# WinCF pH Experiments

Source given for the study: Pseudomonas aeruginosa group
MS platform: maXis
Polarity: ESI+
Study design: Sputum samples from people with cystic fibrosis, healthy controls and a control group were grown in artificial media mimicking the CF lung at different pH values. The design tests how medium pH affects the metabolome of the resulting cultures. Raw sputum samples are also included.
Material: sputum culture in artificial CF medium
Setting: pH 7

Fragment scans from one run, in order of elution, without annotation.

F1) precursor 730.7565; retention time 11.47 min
184.1312 100
730.7496 21
294.2242 15
550.6886 10
477.4760 9
532.6796 8
101.1028 8
293.2696 8
109.1051 7
520.6673 7
185.1339 7
295.2255 6
248.2075 6
353.3440 6

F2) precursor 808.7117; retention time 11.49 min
184.1023 100
147.0055 22
751.6439 11
522.6776 11
86.1060 9
334.2144 9
185.1047 7
750.6238 7
806.9790 7
625.6072 7
101.0852 6
184.1465 6
264.3119 6
749.6198 6

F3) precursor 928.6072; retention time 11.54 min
928.6058 100
390.1896 60
522.5905 46
494.5661 32
101.0702 27
184.0682 25
392.2002 24
365.1224 24
372.1772 23
391.1922 22
851.6758 22
849.6525 21
926.6792 20
323.1113 19

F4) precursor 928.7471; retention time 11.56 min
928.7499 100
184.0985 32
523.6668 24
124.1004 21
391.2545 19
522.6705 19
297.1382 18
782.6965 16
758.6868 16
390.2530 16
344.2336 15
323.1574 15
495.3482 15
185.0952 14

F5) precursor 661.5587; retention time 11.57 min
661.5669 100
264.3086 81
124.1054 38
521.5309 28
658.5936 28
549.4131 20
659.7292 18
252.3065 18
137.1502 18
101.0873 16
460.5204 16
659.6254 16
522.5381 15
247.2471 15

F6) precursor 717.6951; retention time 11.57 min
184.0999 100
576.5933 19
497.3602 15
573.5705 15
578.6140 15
575.5914 15
577.6071 14
522.6746 11
579.6227 11
165.1004 10
306.3250 10
181.1488 10
240.2749 10
362.1957 10

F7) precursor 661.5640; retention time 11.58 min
661.5643 100
264.3056 29
549.4230 26
252.3050 25
521.5319 23
482.5450 18
550.4324 18
165.1929 17
202.1455 16
211.2394 15
151.8573 15
659.6153 15
127.1069 15
279.2353 14

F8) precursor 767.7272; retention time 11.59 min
269.1434 100
184.0985 69
307.1256 50
381.2080 40
325.1394 38
164.0305 36
308.1939 36
185.1052 27
233.1191 26
251.1260 26
627.6223 22
765.5988 19
337.2470 18
308.1223 18

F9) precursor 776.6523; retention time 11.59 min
184.0986 100
776.6550 61
721.5834 35
774.7263 29
575.5767 22
185.1081 19
147.0045 17
633.6730 16
774.9839 16
308.1956 15
109.1162 15
508.6539 14
135.1349 14
773.8038 14

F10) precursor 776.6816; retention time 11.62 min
184.1079 100
776.6815 56
721.6080 53
495.6643 39
494.6590 32
773.0005 19
597.5854 19
772.7825 17
509.6860 17
165.0455 16
632.3923 16
86.0864 15
663.5385 15
251.1470 15

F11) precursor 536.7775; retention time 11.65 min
536.7763 100
149.1861 2
494.7182 2
493.7373 2
520.7345 1
492.7320 1
534.7629 1
511.6827 1
480.4674 1
189.1929 1
155.0836 1
266.2424 1
361.9717 1
497.1884 1

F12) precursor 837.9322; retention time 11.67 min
364.3133 100
297.2077 80
346.2944 62
184.1407 40
279.1905 27
347.3000 21
318.2903 17
300.2721 17
366.3132 14
365.3142 13
336.2659 12
409.3746 11
334.2536 11
305.2110 10

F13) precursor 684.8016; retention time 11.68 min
225.1607 100
207.1431 18
355.3387 16
109.1104 15
629.7394 15
179.1393 15
226.1687 13
547.8145 13
520.7983 12
138.1413 12
243.1720 12
253.1697 12
537.5924 12
151.1241 12

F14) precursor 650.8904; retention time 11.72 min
264.2226 100
262.2049 76
280.2227 33
192.2128 32
632.8749 25
648.8619 23
190.1927 23
648.7036 20
650.8830 19
482.7168 17
588.6646 15
633.8808 14
587.6448 14
647.8790 14

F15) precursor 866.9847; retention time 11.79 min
865.0085 100
346.2961 73
297.2093 67
364.3148 52
279.1947 42
866.9891 36
347.2996 31
495.7552 30
649.7184 27
863.9925 27
365.3118 26
298.2122 26
198.0153 25
336.2658 25

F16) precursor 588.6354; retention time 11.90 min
588.6379 100
263.2097 15
150.0965 14
585.7222 13
161.1583 12
95.1012 12
380.4591 12
178.1644 12
568.6813 12
145.1198 11
552.0461 11
551.6959 11
151.1785 10
314.3592 10

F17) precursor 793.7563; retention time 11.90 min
184.1059 100
320.2096 27
522.6807 26
651.6472 24
351.1739 18
510.6522 16
185.1064 14
605.6473 13
765.6647 13
450.3604 13
747.6574 13
251.1540 12
620.6428 12
125.1077 12

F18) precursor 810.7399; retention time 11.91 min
184.1049 100
616.7130 21
264.3147 21
796.8129 18
810.7433 17
252.3170 12
808.7454 10
625.6244 9
634.7301 9
635.7288 9
751.6572 8
185.1071 8
207.1590 7
282.3293 7

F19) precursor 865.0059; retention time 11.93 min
865.0076 100
320.2667 48
454.6536 28
603.7635 25
522.7880 25
862.9796 20
862.8957 19
551.5384 19
466.6984 19
761.8995 18
482.6922 18
257.1605 17
635.8498 17
279.1910 16

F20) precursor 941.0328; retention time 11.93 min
297.2064 100
494.7469 82
392.3134 51
495.7494 51
522.7934 46
124.1289 41
374.2982 38
634.8475 36
505.4845 35
377.2575 34
523.8000 34
601.7229 33
452.6591 33
591.7037 32

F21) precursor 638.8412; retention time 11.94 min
207.1339 100
602.7870 74
101.1056 61
161.1141 57
225.1560 51
337.3165 51
603.8430 45
337.3408 45
77.0667 42
133.1122 41
143.8971 37
121.1447 36
510.7719 35
622.8470 35

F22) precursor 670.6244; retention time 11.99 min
670.6205 100
558.4804 29
239.1314 24
279.2004 15
177.1205 15
204.1712 14
446.3316 13
333.2836 11
281.2170 10
95.1037 10
137.1015 10
221.1696 10
277.1731 10
640.6101 10

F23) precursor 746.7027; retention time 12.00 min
184.1062 100
603.6407 59
606.6594 47
746.6949 46
522.6873 42
605.6605 35
264.3156 33
744.7530 30
604.6414 30
320.2054 29
101.0858 27
565.6337 22
546.6248 22
241.1118 21

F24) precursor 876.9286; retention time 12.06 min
577.6024 100
575.5875 69
603.6209 49
579.6107 47
578.6079 46
602.6095 34
576.5880 32
151.1716 16
337.3235 16
874.7846 15
874.9120 15
573.5656 15
599.5889 15
575.5169 14

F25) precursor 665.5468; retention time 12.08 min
276.1223 100
204.1377 62
294.1332 29
174.1273 18
202.1197 14
277.1244 11
295.1338 11
248.1289 10
177.1267 9
662.7574 8
205.1451 8
266.1319 8
264.2706 7
662.4506 7

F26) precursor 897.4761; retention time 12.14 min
563.2287 100
675.3501 50
619.2939 48
620.2896 29
895.7266 27
603.5309 23
670.5146 19
676.3554 19
409.7599 18
564.2328 18
471.2350 17
513.2421 17
472.2367 16
537.5948 15

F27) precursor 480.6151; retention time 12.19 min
256.3183 100
228.2814 83
284.3542 33
257.3168 31
285.3542 25
135.1479 22
101.0918 19
85.1183 19
229.2848 18
253.0253 17
124.1144 17
169.1668 17
298.3709 17
159.1474 16

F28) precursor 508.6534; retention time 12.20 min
508.6542 100
284.3571 6
256.3178 5
506.6529 4
492.8879 3
88.0961 3
124.1113 3
494.9910 3
140.1344 3
462.3953 3
109.1188 3
96.1096 3
205.8664 2
207.1692 2

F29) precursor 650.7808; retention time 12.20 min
264.3238 100
265.3273 29
282.3370 27
292.3647 15
632.7651 15
204.1789 9
130.1315 8
276.1801 7
263.8753 6
608.5497 6
280.3492 6
283.3419 6
538.6969 6
266.3311 6

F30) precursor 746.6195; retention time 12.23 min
184.0839 100
605.5869 57
603.5741 35
604.5734 27
607.6145 19
606.6013 17
523.6269 16
308.3142 15
251.2167 15
241.1073 15
466.5653 15
205.1359 14
194.1517 13
575.5379 13
